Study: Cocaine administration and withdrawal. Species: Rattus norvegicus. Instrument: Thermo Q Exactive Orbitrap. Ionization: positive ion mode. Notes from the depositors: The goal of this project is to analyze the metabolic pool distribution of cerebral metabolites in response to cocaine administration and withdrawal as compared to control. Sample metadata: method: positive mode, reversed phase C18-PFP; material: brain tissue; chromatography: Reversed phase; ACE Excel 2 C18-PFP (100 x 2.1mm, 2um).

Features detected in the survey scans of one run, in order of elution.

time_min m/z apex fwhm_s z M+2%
1.33 240.2 3.2e4 5 - -
1.33 617.7 3.1e4 2 - -
1.33 433.8 3.0e4 2 - -
1.33 425.7 1.1e5 2 1 11
1.33 261.8 9.8e4 3 1 -
1.33 749.6 3.3e4 2 1 -
1.33 421.1 2.8e4 3 - -
1.34 592.5 3.2e4 2 - -
1.34 336.3 2.6e4 4 - -
1.35 206.2 6.0e4 2 - -
1.35 203.2 3.9e4 2 - -
1.35 268.0 3.5e4 3 - -
1.35 400.0 7.8e4 2 1 28
1.35 387.1 6.4e4 2 - -
1.36 361.1 1.2e5 2 1 -
1.36 348.9 5.5e4 4 1 -
1.36 510.1 4.5e4 3 1 -
1.36 221.0 3.8e4 5 - -
1.36 466.6 2.9e4 2 1 -
1.37 256.3 3.1e4 3 - -
1.37 100.2 2.9e4 18 - -
1.37 314.2 2.6e4 3 - -
1.37 482.5 2.6e4 3 - -
1.37 383.1 7.5e4 2 1 -
1.37 226.2 3.9e4 3 - -
1.37 369.9 3.3e4 3 - -
1.37 325.0 3.2e4 3 - -
1.37 381.9 3.1e4 2 - -
1.37 408.0 2.8e4 3 - -
1.38 151.0 1.1e5 3 - -
1.38 180.2 7.7e4 6 - -
1.38 258.1 4.6e4 3 - -
1.38 218.1 4.1e4 3 - -
1.38 311.1 3.3e4 3 - -
1.38 201.2 2.8e4 18 - -
1.39 364.0 6.9e4 5 - -
1.39 485.8 5.2e4 2 - -
1.40 357.1 4.3e4 3 1 21
1.40 230.2 3.0e4 2 - -
1.40 194.2 3.4e4 9 - -
